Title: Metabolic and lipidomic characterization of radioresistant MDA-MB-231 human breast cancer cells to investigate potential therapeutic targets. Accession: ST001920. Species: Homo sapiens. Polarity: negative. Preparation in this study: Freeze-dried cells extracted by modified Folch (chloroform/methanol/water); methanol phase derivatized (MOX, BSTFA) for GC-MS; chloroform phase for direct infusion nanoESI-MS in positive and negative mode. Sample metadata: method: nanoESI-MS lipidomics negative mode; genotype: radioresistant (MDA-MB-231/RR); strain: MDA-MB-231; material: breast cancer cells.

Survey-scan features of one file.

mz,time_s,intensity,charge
582.9,56,6.4e3,-
598.9,56,3.3e3,-
1063.8,56,3.2e3,-
746.5,56,3.0e3,-
613.2,56,5.0e3,-
566.9,56,4.2e3,-
626.0,56,3.4e3,-
1068.5,56,3.4e3,1
557.6,56,3.5e3,-
1088.6,56,2.9e3,-
577.3,56,3.9e3,-
665.9,56,3.1e3,-
1041.7,56,2.9e3,-
578.0,56,6.7e3,-
886.6,56,6.0e3,-
634.6,56,3.2e3,-
806.9,57,5.4e3,-
599.7,57,3.7e3,-
766.5,57,3.6e3,-
580.3,57,3.4e3,-
559.6,57,3.4e3,-
776.4,57,3.1e3,-
818.5,57,6.4e3,-
590.2,57,4.9e3,-
556.6,57,4.3e3,-
577.1,57,4.1e3,-
720.5,57,2.9e3,-
611.1,57,6.5e3,-
561.3,57,6.4e3,-
808.3,57,4.6e3,-
591.2,57,3.5e3,-
1062.3,57,3.5e3,-
600.0,57,4.5e3,-
791.4,57,3.0e3,-
816.4,57,3.0e3,-
747.6,57,6.5e3,-
609.5,57,5.4e3,-
559.1,57,5.4e3,-
550.3,57,4.0e3,-
632.8,57,3.9e3,-
1066.0,57,3.5e3,-
762.4,57,3.4e3,-
599.0,57,3.1e3,-
863.6,57,5.4e3,-
764.4,57,3.0e3,-
540.2,57,3.2e3,-
551.9,57,3.1e3,-
1046.5,57,3.1e3,1
718.6,58,6.3e3,1
667.2,58,4.4e3,-
552.2,58,4.2e3,-
1043.6,58,3.3e3,-
742.6,58,3.1e3,1
886.5,58,5.9e3,-
566.9,58,5.7e3,-
558.2,58,4.3e3,-
617.3,58,3.7e3,-
581.9,58,4.9e3,-
595.8,58,4.7e3,-
819.4,58,3.8e3,-
773.5,58,3.0e3,-
595.2,58,6.4e3,-
538.9,58,5.4e3,-
551.1,58,4.6e3,-
863.8,58,3.6e3,-
830.8,58,3.0e3,-
832.9,58,3.0e3,-
819.4,58,4.3e3,-
610.8,58,6.6e3,-
784.1,58,4.9e3,-
885.2,58,3.6e3,-
1040.5,58,3.4e3,-
883.5,58,3.2e3,-
632.0,58,3.2e3,-
775.8,58,3.1e3,-
748.5,58,5.5e3,-
596.4,58,5.3e3,-
606.9,58,5.3e3,-
617.0,58,4.3e3,-
630.2,58,3.9e3,-
775.6,58,3.8e3,-
641.9,58,3.7e3,-
634.1,58,3.1e3,-
805.7,58,3.7e3,-
1066.7,58,3.3e3,-
638.0,58,2.9e3,-
582.4,59,6.3e3,-
613.8,59,5.3e3,-
719.6,59,5.1e3,-
1068.5,59,4.6e3,-
834.4,59,4.4e3,-
579.8,59,4.2e3,-
1066.5,59,4.0e3,-
766.5,59,4.0e3,-
534.1,59,3.8e3,-
836.5,59,3.6e3,1
533.0,59,3.3e3,-
774.5,59,3.1e3,-
816.4,59,3.0e3,-
596.2,59,6.9e3,-
592.1,59,6.5e3,-
789.3,59,5.7e3,-
761.8,59,4.4e3,-
590.5,59,3.6e3,-
591.2,59,3.5e3,-
818.4,59,5.6e3,-
597.4,59,5.1e3,-
549.9,59,4.3e3,-
538.5,59,4.2e3,-
1087.6,59,3.0e3,-
809.3,59,4.7e3,1
667.1,59,3.7e3,-
642.3,59,3.2e3,-
558.8,59,4.9e3,-
509.0,59,4.4e3,-
750.5,59,4.4e3,-
593.4,59,4.0e3,-
1064.0,59,3.3e3,-
746.7,59,3.3e3,-
576.0,59,6.2e3,-
759.5,59,5.7e3,-
776.5,59,3.4e3,-
635.0,59,3.0e3,-
744.6,59,3.0e3,-
595.0,59,5.8e3,-
790.4,59,4.5e3,-
807.2,59,5.8e3,-
1062.5,59,3.4e3,-
588.5,59,3.0e3,-
550.6,59,3.0e3,-
590.0,60,4.9e3,-
835.7,60,3.9e3,-
863.4,60,3.9e3,-
757.6,60,3.7e3,-
642.0,60,3.5e3,-
1012.4,60,3.1e3,-
1070.1,60,3.0e3,-
861.6,60,3.9e3,-
1069.5,60,3.0e3,-
578.5,60,6.0e3,-
556.5,60,3.4e3,-
599.2,60,3.3e3,-
606.4,60,3.3e3,-
640.9,60,3.0e3,-
612.3,60,6.2e3,-
887.6,60,6.0e3,-
557.0,60,4.4e3,-
567.9,60,5.5e3,-
567.1,60,5.3e3,-
614.0,60,5.0e3,-
626.6,60,3.6e3,-
626.2,60,3.6e3,-
810.5,60,3.5e3,-
550.0,60,4.6e3,-
632.2,60,4.3e3,-
567.4,60,4.2e3,-
632.9,60,3.5e3,-
831.5,60,3.3e3,-
1061.6,60,3.3e3,-
534.6,60,6.3e3,-
580.4,60,5.2e3,-
1067.4,60,4.2e3,-
833.2,60,3.8e3,-
592.8,60,3.6e3,-
1041.7,60,3.2e3,-
758.3,60,4.4e3,-
888.6,60,3.6e3,-
639.1,60,3.0e3,-
666.2,61,5.0e3,-
617.0,61,3.7e3,-
864.6,61,3.5e3,-
716.6,61,3.0e3,-
1087.3,61,3.0e3,1
1042.3,61,2.9e3,-
552.3,61,4.9e3,-
654.2,61,2.9e3,-
759.9,61,7.1e3,-
718.6,61,6.7e3,-
766.5,61,3.8e3,-
1066.1,61,3.6e3,-
591.4,61,3.0e3,-
592.1,61,6.6e3,-
808.7,61,5.6e3,-
614.1,61,4.9e3,-
863.6,61,4.8e3,-
597.9,61,4.2e3,-
1067.6,61,4.0e3,-
539.4,61,3.8e3,-
630.6,61,3.7e3,-
775.5,61,3.5e3,-
630.9,61,3.4e3,-
666.2,61,6.6e3,1
886.5,61,6.1e3,-
580.1,61,5.2e3,-
576.1,61,4.7e3,-
615.1,61,4.5e3,-
1065.7,61,3.7e3,-
1088.9,61,3.2e3,-
1086.4,61,3.2e3,-
785.2,61,7.1e3,-
558.8,61,6.3e3,-
819.4,61,4.8e3,-
632.0,61,4.4e3,-
579.1,61,4.4e3,-
511.2,61,3.6e3,-
590.4,61,3.4e3,-
628.2,61,3.4e3,-
837.5,61,3.2e3,-
618.0,61,3.2e3,-
745.6,61,3.0e3,-
1031.8,61,2.9e3,1
758.1,61,4.5e3,-
809.5,61,4.5e3,-
539.2,61,4.3e3,-
1041.3,61,3.4e3,-
587.2,61,6.7e3,-
609.3,61,5.4e3,-
808.9,61,4.6e3,-
806.9,61,4.4e3,-
835.5,61,3.7e3,-
534.4,61,3.4e3,-
622.1,61,3.2e3,-
778.6,61,3.0e3,-
632.4,61,2.9e3,-
766.8,61,2.9e3,-
536.1,62,6.9e3,-
585.6,62,6.3e3,-
719.5,62,4.5e3,-
784.1,62,4.5e3,-
508.9,62,4.2e3,-
642.4,62,3.3e3,-
830.9,62,2.9e3,-
887.6,62,6.2e3,-
550.2,62,4.9e3,-
818.2,62,4.2e3,-
1066.3,62,4.0e3,1
665.9,62,3.6e3,-
836.4,62,3.4e3,1
816.4,62,3.0e3,-
595.4,62,5.8e3,-
612.6,62,5.7e3,-
642.1,62,3.7e3,-
764.5,62,3.2e3,-
640.1,62,4.6e3,-
1066.5,62,4.3e3,-
612.7,62,4.1e3,-
593.1,62,4.1e3,-
722.5,62,3.9e3,-
551.2,62,2.9e3,-
578.1,62,7.1e3,1
558.3,62,4.6e3,-
589.1,62,3.9e3,-
757.7,62,3.5e3,-
888.7,62,3.0e3,1
632.4,62,4.1e3,-
750.7,62,3.6e3,1
631.2,62,3.4e3,-
1040.9,62,3.2e3,-
861.6,62,3.1e3,-
1069.6,62,3.1e3,-
789.5,62,6.8e3,-
560.8,62,6.3e3,-
810.0,62,4.2e3,-
590.8,62,3.1e3,-
576.9,62,3.0e3,-
806.9,63,5.0e3,-
557.9,63,4.1e3,-
667.2,63,3.9e3,-
758.3,63,3.7e3,-
626.0,63,3.0e3,-
748.5,63,5.7e3,1
509.0,63,4.2e3,-
609.0,63,7.1e3,-
581.4,63,3.8e3,-
551.0,63,3.7e3,-
746.5,63,3.6e3,-
509.3,63,3.2e3,-
623.0,63,3.2e3,-
865.4,63,2.9e3,-
1039.5,63,2.9e3,-
565.7,63,6.1e3,-
818.4,63,6.0e3,-
587.9,63,4.8e3,-
537.8,63,4.6e3,-
639.2,63,3.4e3,-
791.4,63,3.3e3,-
844.4,63,3.3e3,-
812.5,63,3.1e3,-
817.3,63,3.0e3,-
607.0,63,6.2e3,-
750.5,63,4.1e3,-
552.0,63,3.7e3,-
589.2,63,3.4e3,-
539.0,63,5.8e3,-
612.3,63,5.4e3,-
774.5,63,3.7e3,-
835.8,63,3.6e3,-
509.9,63,3.0e3,-
1089.2,63,2.9e3,1
819.3,63,4.2e3,-
581.0,63,4.0e3,-
552.3,63,3.4e3,-
761.2,64,6.8e3,1
576.4,64,3.9e3,-
693.6,64,2.9e3,-
577.3,64,4.5e3,-
632.9,64,4.2e3,-
580.6,64,4.1e3,-
569.1,64,3.7e3,-
606.1,64,3.7e3,-
805.1,64,3.4e3,-
567.2,64,6.4e3,-
582.2,64,6.1e3,-
583.2,64,5.7e3,-
863.6,64,4.1e3,-
1086.1,64,3.4e3,-
624.0,64,3.3e3,-
576.1,64,4.6e3,-
578.4,64,4.5e3,-
534.4,64,4.4e3,-
806.3,64,3.9e3,-
591.0,64,3.7e3,-
834.4,64,4.9e3,-
721.6,64,3.6e3,-
1062.8,64,3.2e3,1
1038.5,64,3.2e3,-
600.0,64,4.8e3,1
792.5,64,3.5e3,-
750.7,64,3.1e3,-
577.9,64,6.2e3,-
718.6,64,6.0e3,-
551.1,64,3.6e3,-
1060.6,64,3.6e3,-
790.4,64,5.4e3,-
719.6,64,4.9e3,-
551.0,64,4.2e3,-
766.6,64,3.7e3,1
883.5,64,3.2e3,-
832.8,64,3.0e3,-
559.0,65,7.1e3,-
758.2,65,4.3e3,-
591.3,65,4.0e3,-
762.0,65,3.8e3,1
1068.9,65,3.5e3,-
749.5,65,3.0e3,-
552.1,65,4.3e3,-
835.5,65,4.2e3,-
640.3,65,4.2e3,-
633.4,65,3.1e3,-
1039.5,65,3.0e3,-
667.2,65,3.0e3,-
888.5,65,3.0e3,-
610.5,65,6.4e3,-
539.1,65,5.7e3,-
721.4,65,4.0e3,-
820.4,65,3.2e3,1
641.2,65,3.0e3,-
838.4,65,3.0e3,-
886.5,65,6.6e3,-
583.8,65,5.9e3,-
613.0,65,5.6e3,-
538.3,65,4.1e3,-
617.0,65,3.8e3,-
836.7,65,3.8e3,-
775.5,65,3.6e3,-
776.5,65,3.4e3,-
1041.0,65,3.2e3,-
1063.1,65,3.0e3,-
557.1,65,3.8e3,-
861.6,65,3.6e3,-
744.7,65,2.9e3,-
777.4,65,2.9e3,-
612.1,65,5.9e3,-
588.4,65,4.0e3,-
593.2,65,3.9e3,-
1078.2,65,3.0e3,-
598.0,65,4.2e3,-
1069.1,65,3.2e3,-
618.4,65,3.0e3,-
816.3,65,2.9e3,-
535.3,65,6.2e3,-
590.2,65,5.3e3,-
606.5,65,5.0e3,-
1069.3,65,3.3e3,-
883.5,65,3.0e3,1
535.7,66,6.3e3,-
784.4,66,4.1e3,-
833.5,66,3.6e3,-
776.3,66,2.9e3,-
557.9,66,4.0e3,-
722.5,66,3.6e3,-
1064.2,66,3.4e3,-
1044.4,66,3.2e3,-
510.0,66,3.0e3,-
610.7,66,6.2e3,-
666.1,66,5.2e3,-
540.4,66,3.9e3,-
846.4,66,3.0e3,-
716.5,66,3.0e3,-
550.1,66,5.1e3,-
